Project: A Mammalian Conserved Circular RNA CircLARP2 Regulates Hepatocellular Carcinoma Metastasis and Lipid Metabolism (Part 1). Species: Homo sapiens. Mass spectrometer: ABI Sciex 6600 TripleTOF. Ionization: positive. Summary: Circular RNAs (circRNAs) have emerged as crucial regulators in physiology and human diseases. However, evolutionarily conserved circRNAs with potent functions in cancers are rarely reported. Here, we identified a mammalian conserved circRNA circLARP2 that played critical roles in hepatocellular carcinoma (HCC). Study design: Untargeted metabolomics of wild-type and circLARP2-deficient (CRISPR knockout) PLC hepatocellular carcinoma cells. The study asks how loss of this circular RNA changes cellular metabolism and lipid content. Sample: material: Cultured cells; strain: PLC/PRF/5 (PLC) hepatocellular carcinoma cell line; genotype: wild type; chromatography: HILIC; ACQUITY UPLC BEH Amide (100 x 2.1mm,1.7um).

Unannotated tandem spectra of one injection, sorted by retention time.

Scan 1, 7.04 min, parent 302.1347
(70.0645,999) (84.0791,333) (86.0582,666) (86.0686,666) (132.0665,333) (143.0776,666) (181.1026,333) (245.1141,333)

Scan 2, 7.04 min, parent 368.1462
(86.0569,500) (110.0731,500) (166.9956,500) (168.0013,999) (169.0137,999) (195.0802,500) (253.0959,500) (280.0807,500) (324.1074,500) (368.1500,500)

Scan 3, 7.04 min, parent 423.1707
(84.0430,536) (87.0505,134) (87.0583,134) (116.0281,134) (126.0502,999) (161.0515,268) (185.0421,268) (186.0317,268) (186.0451,268) (202.0860,268) (203.0620,670) (203.0760,268) (204.0865,268) (220.0828,268)

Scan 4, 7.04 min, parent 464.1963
(70.0669,333) (126.0470,333) (168.0651,333) (199.0630,333) (199.0749,333) (202.0860,333) (204.0845,333) (205.0774,333) (227.0605,666) (244.0768,333) (244.1053,333) (261.1171,999) (261.1262,333) (341.0297,333)

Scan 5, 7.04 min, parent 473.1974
(86.0934,250) (110.0731,250) (126.0549,500) (129.1023,500) (130.1053,250) (133.0567,250) (156.0793,749) (168.0596,250) (204.0845,250) (235.0747,500) (253.0870,999) (253.1071,500) (270.1035,500) (270.1127,749)

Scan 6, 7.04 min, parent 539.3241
(70.0587,333) (407.2420,333) (539.3258,999)

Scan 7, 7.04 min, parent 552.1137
(70.0634,400) (198.9678,200) (216.9814,400) (304.0132,999) (304.0304,599) (552.1150,200)

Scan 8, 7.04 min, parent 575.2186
(231.0972,200) (238.9623,200) (326.1065,200) (327.1173,999) (327.1529,400) (428.1597,200)

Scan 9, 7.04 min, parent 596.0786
(216.9731,333) (304.0182,666) (447.0186,333) (467.0338,666) (477.0232,333) (477.1736,999) (578.2071,333) (594.3652,333) (596.0726,666)

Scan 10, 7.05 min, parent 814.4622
(355.2238,138) (606.3194,138) (769.8890,138) (814.4705,999)

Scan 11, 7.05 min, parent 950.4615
(814.4504,999)

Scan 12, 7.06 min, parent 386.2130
(70.0680,500) (88.0193,250) (116.0703,749) (134.0292,500) (140.0779,250) (158.0939,250) (175.1145,749) (212.0724,250) (255.1363,250) (272.1670,250) (293.1016,250) (298.9525,250) (369.1937,500) (386.2177,999)

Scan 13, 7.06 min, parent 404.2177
(70.0644,666) (120.0784,333) (129.0606,333) (129.1069,999) (155.0888,333) (156.0774,333) (240.1037,333) (249.0366,333) (249.0676,333) (258.1303,333) (275.1238,666) (275.1728,333) (386.2260,333) (387.1904,333)

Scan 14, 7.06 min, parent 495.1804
(129.1005,32) (141.0675,32) (143.0320,32) (238.0678,32) (243.0895,63) (275.0656,63) (275.0842,63) (314.1364,32) (358.1266,251) (358.1479,157) (375.1359,63) (478.1526,32) (495.1833,999)

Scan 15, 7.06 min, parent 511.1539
(206.0543,124) (259.0726,124) (262.9616,124) (291.0555,124) (374.0670,124) (374.0888,372) (374.0970,372) (391.1295,124) (494.1145,124) (511.1609,999)

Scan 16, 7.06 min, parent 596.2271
(304.0226,333) (349.1553,333) (467.0058,333) (467.0544,333) (476.1819,333) (477.1760,999) (491.0643,333) (509.0251,333) (534.2364,333)

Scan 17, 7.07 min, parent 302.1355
(70.0609,333) (86.0594,999) (126.0421,333) (143.0757,666) (143.0841,666)

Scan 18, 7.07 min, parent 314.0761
(240.1015,999)

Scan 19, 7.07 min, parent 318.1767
(70.0633,599) (70.0727,400) (112.0826,400) (130.0827,999) (172.1021,999) (181.1042,400) (189.1280,799) (189.1435,400) (193.0870,400) (238.1220,599) (239.0923,400) (241.1282,400) (255.1452,400) (255.1520,599)

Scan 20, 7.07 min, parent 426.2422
(112.0811,333) (253.0754,333) (271.0253,999) (271.0831,333) (280.1038,333) (280.1320,333) (367.1821,333)

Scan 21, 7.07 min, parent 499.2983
(86.0972,110) (237.1364,110) (308.1577,221) (384.2235,110) (499.2975,999)

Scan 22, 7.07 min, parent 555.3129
(70.0656,111) (161.1226,223) (227.1046,111) (232.1533,223) (297.1814,223) (329.2296,999) (390.9600,111) (395.1835,111) (440.2579,223) (499.2787,111) (519.2849,111) (537.2905,111) (555.3116,957)

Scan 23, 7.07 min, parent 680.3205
(70.0633,333) (136.0688,333) (206.0522,333) (305.0574,333) (348.0664,666) (680.3119,999)

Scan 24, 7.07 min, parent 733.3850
(733.0717,500) (733.2011,250) (733.2391,250) (733.2962,500) (733.3229,749) (733.3762,999) (733.4142,500) (733.6540,250) (733.7910,250)

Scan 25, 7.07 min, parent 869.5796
(773.8544,999)

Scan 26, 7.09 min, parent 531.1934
(175.1183,49) (187.0718,49) (216.9812,49) (286.9968,49) (326.1113,98) (326.9747,49) (327.1170,999) (345.1183,49) (513.1743,49) (531.1880,194)

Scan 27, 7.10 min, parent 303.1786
(59.0557,999) (59.0611,999) (60.0534,500) (70.0633,999) (83.0578,500) (84.0391,500) (112.0797,500) (112.1079,500) (116.0688,500) (128.0855,999) (140.0795,500) (158.0834,500) (175.1052,500) (269.1202,500)

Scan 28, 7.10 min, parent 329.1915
(70.0668,793) (98.9772,165) (98.9884,165) (112.0856,247) (134.0683,247) (136.0820,247) (140.0862,165) (151.0952,247) (157.1079,247) (173.0880,165) (180.0713,165) (197.0969,999) (209.1542,165) (312.1596,247)

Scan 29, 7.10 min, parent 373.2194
(70.0633,916) (112.0797,183) (112.0886,550) (157.1043,550) (175.1220,366) (195.1172,550) (217.1116,366) (237.1365,366) (254.1609,999) (255.1319,366) (272.1694,550) (272.1810,366) (356.1961,366) (373.2224,733)

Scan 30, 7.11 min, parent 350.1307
(89.0600,666) (97.0256,333) (110.0760,333) (138.0398,333) (138.0530,666) (138.0728,333) (156.0214,666) (213.1196,333) (218.0424,333) (235.0961,666) (235.1069,999)

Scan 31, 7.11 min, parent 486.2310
(112.0917,250) (129.0958,250) (184.0703,250) (243.1336,250) (282.0289,250) (358.1935,250) (366.1305,250) (371.1596,500) (371.1732,250) (371.2408,250) (468.2218,250) (486.2314,999)

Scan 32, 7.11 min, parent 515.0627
(70.0633,250) (72.0760,250) (129.1038,250) (215.1017,250) (249.0413,250) (254.1185,250) (271.0279,999) (271.0464,500) (271.0950,250) (271.1182,250) (288.9833,250) (295.0948,250) (310.9717,500) (310.9866,500)

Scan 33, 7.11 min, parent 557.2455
(70.0598,83) (129.0942,83) (180.0847,999) (331.2142,83) (345.1968,83) (353.0896,165) (539.0646,83) (539.3484,83) (546.2006,83)

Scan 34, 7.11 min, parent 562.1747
(127.0888,500) (133.0534,500) (155.0890,999) (216.9792,500) (336.1323,500) (357.9781,500) (428.2148,500) (484.7452,500) (500.1494,500) (500.1903,999)

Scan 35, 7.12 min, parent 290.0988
(46.0631,500) (70.0645,500) (84.0804,500) (97.0269,500) (124.9387,500) (144.1064,999) (173.0918,500) (242.2623,500)

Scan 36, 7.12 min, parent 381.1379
(59.0579,143) (155.0470,143) (168.0013,286) (169.0520,286) (182.0057,286) (182.0228,286) (219.0458,143) (225.0722,143) (234.0738,143) (249.0590,143) (252.0931,430) (266.0998,430) (266.1182,573) (381.1370,999)

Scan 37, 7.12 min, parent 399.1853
(56.0508,54) (70.0633,136) (97.0283,338) (102.0569,266) (116.0704,82) (136.0591,548) (145.0357,82) (155.0837,283) (227.0985,82) (250.0913,999) (256.1319,109) (284.1236,136) (284.1331,82) (298.0957,82)

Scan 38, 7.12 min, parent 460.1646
(119.0812,250) (129.1022,749) (175.1165,250) (273.1070,250) (373.1575,250) (442.1652,500) (460.1595,999)

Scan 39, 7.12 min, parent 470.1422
(70.0610,250) (265.0098,250) (295.0924,999) (323.0886,250)

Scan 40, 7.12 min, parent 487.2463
(129.1022,500) (184.0703,500) (226.1064,500) (244.1535,999) (295.0924,500) (340.9802,500) (390.1911,500) (412.0398,500) (487.2483,500)

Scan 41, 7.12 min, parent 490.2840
(84.0752,500) (97.0311,999) (98.0275,500) (127.0856,500) (129.0958,500) (129.1054,999) (156.0793,500) (213.1298,500) (246.1160,500) (362.1859,500)

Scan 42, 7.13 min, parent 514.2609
(97.0283,250) (134.0131,250) (134.0342,250) (136.0477,250) (251.1168,250) (310.0184,250) (361.0903,250) (361.1116,749) (379.1151,250) (379.1342,250) (407.2191,250) (496.1881,250) (496.2195,250) (514.2574,999)

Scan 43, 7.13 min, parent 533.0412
(101.0741,200) (289.0001,999) (484.2534,200) (514.2734,200)

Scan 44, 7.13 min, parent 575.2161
(136.0542,12) (289.0765,12) (297.1164,12) (309.1110,12) (309.1259,25) (372.1240,12) (372.1809,12) (389.1454,25) (426.9914,12) (429.1487,25) (429.1895,12) (504.1864,25) (504.2306,12) (575.2136,999)

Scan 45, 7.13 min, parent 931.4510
(575.2170,44) (914.4161,22) (928.4926,22) (931.4580,999)

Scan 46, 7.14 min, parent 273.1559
(60.0556,500) (70.0598,500) (70.0692,500) (84.0494,500) (110.0671,500) (111.0615,500) (116.0658,500) (158.0835,500) (175.1183,999) (193.1008,500)

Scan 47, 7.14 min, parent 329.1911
(70.0621,489) (70.0692,489) (84.0584,245) (98.9814,367) (98.9954,245) (109.0757,245) (112.0857,367) (134.0700,245) (151.0918,367) (157.1026,367) (173.0991,999) (197.1029,885) (312.1622,367) (312.1771,367)

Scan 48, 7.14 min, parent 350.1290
(70.0633,333) (97.0297,333) (110.0656,333) (138.0546,999) (142.1328,333) (168.0577,333) (235.0960,666) (235.1133,333)

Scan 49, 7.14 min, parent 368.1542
(70.0645,333) (101.0529,333) (110.0700,999) (138.0529,333) (156.0476,666) (156.0704,999) (167.9866,333) (168.0103,999) (168.9917,333) (219.9930,333) (225.0953,333) (235.1154,333) (236.0688,333) (278.0593,666)

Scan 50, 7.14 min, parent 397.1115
(70.0633,500) (100.0791,999) (110.0273,500) (110.0715,500) (156.0740,999) (250.0890,500) (269.1572,500) (277.1439,500) (308.1259,999) (380.1224,999)

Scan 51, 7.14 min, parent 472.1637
(70.0621,401) (206.0524,201) (252.0461,201) (252.0707,401) (259.0728,201) (335.1049,401) (352.1131,401) (358.1349,201) (455.1300,401) (455.1510,201) (472.1645,999)

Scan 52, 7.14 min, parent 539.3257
(86.0959,103) (284.1211,103) (294.1468,309) (539.3319,999)

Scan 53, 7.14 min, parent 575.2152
(70.0610,8) (289.0740,16) (289.0955,8) (309.1158,33) (309.1307,8) (327.1145,8) (331.0759,8) (331.1169,16) (389.1452,16) (407.2303,8) (429.1485,41) (504.1641,8) (573.4218,16) (575.2100,999)

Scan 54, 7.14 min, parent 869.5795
(473.2889,500) (575.1763,500) (575.2032,500) (575.2336,999) (626.0194,500)

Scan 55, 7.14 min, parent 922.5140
(869.5300,999) (869.6129,999) (894.4606,999)

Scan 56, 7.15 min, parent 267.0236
(70.0669,231) (98.9871,77) (119.0031,231) (119.0153,308) (120.9702,999) (122.0716,154) (149.0623,77) (152.0278,77) (187.0662,77)

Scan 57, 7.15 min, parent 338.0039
(40.9598,500) (69.0706,999) (70.0657,999) (71.0845,500) (83.0848,500) (86.0582,500) (95.0920,500) (97.0256,500) (97.0976,999) (107.0817,500) (126.0628,999) (139.1051,500) (303.2934,500)

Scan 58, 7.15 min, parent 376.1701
(70.0645,500) (120.0755,500) (133.0535,500) (164.0974,999) (217.0808,500) (302.1638,500)

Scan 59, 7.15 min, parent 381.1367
(70.0657,250) (110.0716,250) (114.0341,250) (138.0547,250) (151.0453,500) (155.0348,250) (160.0331,500) (160.0437,500) (167.9995,250) (169.0576,500) (182.0190,500) (252.0977,500) (266.1022,500) (266.1206,999)

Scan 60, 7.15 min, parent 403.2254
(60.0546,201) (70.0669,602) (100.0426,201) (116.0674,401) (120.0755,401) (158.0907,803) (171.1156,401) (175.1147,602) (215.1060,401) (232.1430,602) (274.1904,602) (287.1375,401) (386.2044,401) (403.2252,999)

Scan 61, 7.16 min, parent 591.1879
(104.0483,71) (204.0765,142) (222.0970,71) (387.2130,71) (405.1292,71) (445.1518,142) (517.2032,71) (528.1937,71) (566.4378,71) (568.1682,142) (568.1916,214) (591.1801,999)

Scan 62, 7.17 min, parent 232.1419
(60.0534,39) (70.0633,514) (71.0548,39) (71.0667,77) (72.0807,115) (84.0790,39) (91.0535,77) (98.0942,39) (119.0367,77) (133.0857,115) (146.0630,77) (160.0684,192) (160.0827,115) (161.0834,999)

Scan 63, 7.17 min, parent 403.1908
(70.0645,301) (112.0871,201) (116.0703,201) (120.0769,201) (158.0799,201) (158.0975,301) (168.0048,201) (175.1108,301) (226.1126,201) (232.1513,301) (269.1202,301) (288.2049,201) (304.1551,201) (403.1880,999)

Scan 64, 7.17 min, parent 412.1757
(86.0985,100) (104.1041,999) (152.0259,66) (181.0324,66) (184.0721,133) (240.1038,66) (258.1078,133) (262.1283,66) (280.1251,66) (283.1224,66) (320.0670,100) (394.0755,66) (394.1006,66) (412.1736,133)

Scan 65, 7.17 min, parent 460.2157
(119.0857,500) (129.0957,250) (156.0704,250) (175.1201,500) (245.1688,250) (273.1370,500) (296.0949,250) (323.1440,500) (345.2332,250) (460.2165,999)

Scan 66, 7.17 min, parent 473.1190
(81.0264,122) (129.0990,122) (184.0759,244) (227.0687,122) (246.0233,244) (246.0365,122) (253.0398,122) (253.0756,244) (264.1023,488) (336.0986,244) (344.0618,999) (344.0722,607) (456.1138,244) (456.1498,610)

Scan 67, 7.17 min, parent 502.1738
(282.0476,200) (299.0862,200) (340.0672,200) (382.1332,599) (382.1469,399) (397.1024,200) (397.1331,200) (415.1088,200) (415.1202,399) (415.1288,999) (415.1488,799) (440.1608,399) (484.1387,399)

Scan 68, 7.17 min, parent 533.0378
(70.0645,111) (124.9292,111) (289.0070,999) (362.9429,111) (502.2002,111)

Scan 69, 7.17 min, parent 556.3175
(110.0685,56) (226.1041,56) (289.0142,112) (336.1939,56) (457.2609,56) (464.2709,56) (539.2731,56) (556.3157,999)

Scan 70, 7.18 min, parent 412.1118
(60.0752,64) (86.0959,192) (104.1099,999) (184.0741,319) (244.1051,128) (258.0966,128) (258.1124,255) (262.1375,192) (283.1130,128) (299.0839,128) (320.0621,192) (323.1617,128) (394.1091,192) (394.1593,128)

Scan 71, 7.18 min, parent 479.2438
(60.0447,29) (70.0657,29) (112.0857,29) (126.0501,29) (158.0888,57) (232.1385,57) (235.0982,86) (258.1508,57) (259.1226,86) (259.1407,86) (276.1669,708) (359.1914,57) (461.2150,86) (479.2383,999)

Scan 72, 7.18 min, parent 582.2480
(70.0610,26) (97.0269,53) (184.0760,26) (227.0709,26) (234.9862,26) (250.0934,53) (296.9516,53) (296.9734,26) (331.0044,26) (370.0477,53) (370.0612,53) (428.9914,26) (435.1839,26) (582.2483,999)

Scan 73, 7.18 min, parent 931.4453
(370.0450,17) (582.2483,34) (928.5437,34) (931.4492,999)

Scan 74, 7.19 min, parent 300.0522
(85.0379,260) (112.0366,260) (113.0264,260) (113.0354,390) (122.0265,260) (122.0358,260) (124.0184,519) (130.0540,999) (131.0430,519) (153.9832,260) (177.0184,260) (177.0315,519) (179.0189,390) (179.0340,390)

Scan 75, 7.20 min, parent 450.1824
(70.0598,749) (71.0620,250) (84.0430,250) (87.0583,500) (126.0517,999) (133.0501,250) (146.9782,500) (173.0899,250) (185.0439,250) (204.0844,500) (206.0484,500) (213.0539,749) (230.0750,749) (247.0958,749)

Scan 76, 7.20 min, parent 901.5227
(472.1464,18) (472.1678,18) (609.1910,18) (610.1730,18) (610.2111,36) (898.6559,18) (898.7107,18) (898.7612,18) (901.5227,999)

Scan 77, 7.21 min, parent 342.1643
(70.0633,999) (97.0311,400) (113.0309,200) (116.0704,200) (120.0030,799) (130.0411,200) (165.9838,400) (174.0007,200) (189.0180,200) (199.1104,799) (205.9818,200) (220.9883,400) (223.0067,400) (227.0942,400)

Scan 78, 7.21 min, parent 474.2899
(189.1688,999) (265.0875,500) (457.1529,500) (472.1585,500)

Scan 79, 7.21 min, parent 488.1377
(129.0990,181) (244.1512,181) (244.1776,181) (268.0334,181) (285.1311,90) (368.1093,90) (471.1026,181) (471.1178,90) (488.1450,999)

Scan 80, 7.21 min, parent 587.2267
(180.0865,132) (195.0859,66) (253.9662,66) (318.9217,66) (343.0097,66) (426.9826,198) (486.1817,132) (570.3168,66) (587.2195,999)

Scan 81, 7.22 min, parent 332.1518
(70.0634,291) (78.0303,194) (80.0542,97) (81.0328,97) (84.0791,97) (97.0242,194) (97.0297,97) (115.0900,97) (123.0548,740) (136.0592,999) (140.0780,97) (158.0818,97) (185.0899,97) (217.0745,97)

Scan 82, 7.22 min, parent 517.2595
(70.0669,144) (129.0991,431) (185.0765,144) (185.1013,287) (200.1390,287) (212.0952,144) (228.1246,144) (232.1087,144) (256.1364,287) (262.1377,287) (333.1710,144) (333.1889,287) (517.2574,999)

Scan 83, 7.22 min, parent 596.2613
(120.0816,250) (141.0927,250) (393.1558,250) (450.1794,500) (450.2152,250) (467.2494,250) (468.1763,250) (476.0323,750) (476.0538,999) (476.0936,750) (499.1789,250) (578.0955,999) (578.1158,750) (579.2211,500)

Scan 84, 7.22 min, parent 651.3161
(70.0669,999) (243.1073,500) (413.2560,500) (537.2816,500) (596.2749,999) (617.2399,500) (634.2706,500) (634.3095,999)

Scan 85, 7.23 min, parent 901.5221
(609.2189,29) (610.2009,15) (610.2426,29) (857.3990,15) (898.7067,15) (898.7447,15) (901.5188,999)

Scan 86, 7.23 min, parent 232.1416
(44.0550,30) (56.0508,61) (57.0335,30) (60.0524,30) (70.0645,999) (71.0679,332) (85.0314,61) (97.0795,61) (133.0891,298) (160.0721,121) (160.0898,61) (161.0782,469) (172.1041,61) (173.0918,61)

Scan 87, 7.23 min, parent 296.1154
(56.0529,749) (61.0123,500) (74.0627,500) (84.0391,250) (102.0527,999) (133.0356,250) (205.0371,250) (232.0958,250)

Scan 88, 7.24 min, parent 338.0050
(40.9624,500) (57.0675,500) (69.0659,999) (71.0868,500) (81.0707,500) (83.0834,999) (85.0988,500) (97.0256,500) (101.0571,500) (107.0845,500) (108.0435,500) (109.0992,500) (111.1104,500) (114.0866,500)

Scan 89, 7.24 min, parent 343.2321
(56.0487,46) (70.0645,183) (72.0784,999) (84.0791,46) (97.0283,46) (123.0438,46) (123.0532,183) (136.0575,183) (141.1060,46) (150.1003,91) (169.1324,46) (211.1098,137) (240.2411,91) (263.1487,91)

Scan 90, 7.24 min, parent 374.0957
(46.0650,666) (70.0645,666) (112.0827,333) (115.0779,333) (169.1160,666) (197.0990,333) (215.1120,333) (228.1415,333) (255.1455,333) (256.1386,666) (260.1596,666) (260.1823,666) (312.1151,666) (357.1783,999)

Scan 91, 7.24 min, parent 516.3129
(70.0704,66) (84.0765,66) (127.0872,132) (155.0820,66) (229.1040,66) (351.2568,66) (369.2399,66) (516.3116,999)
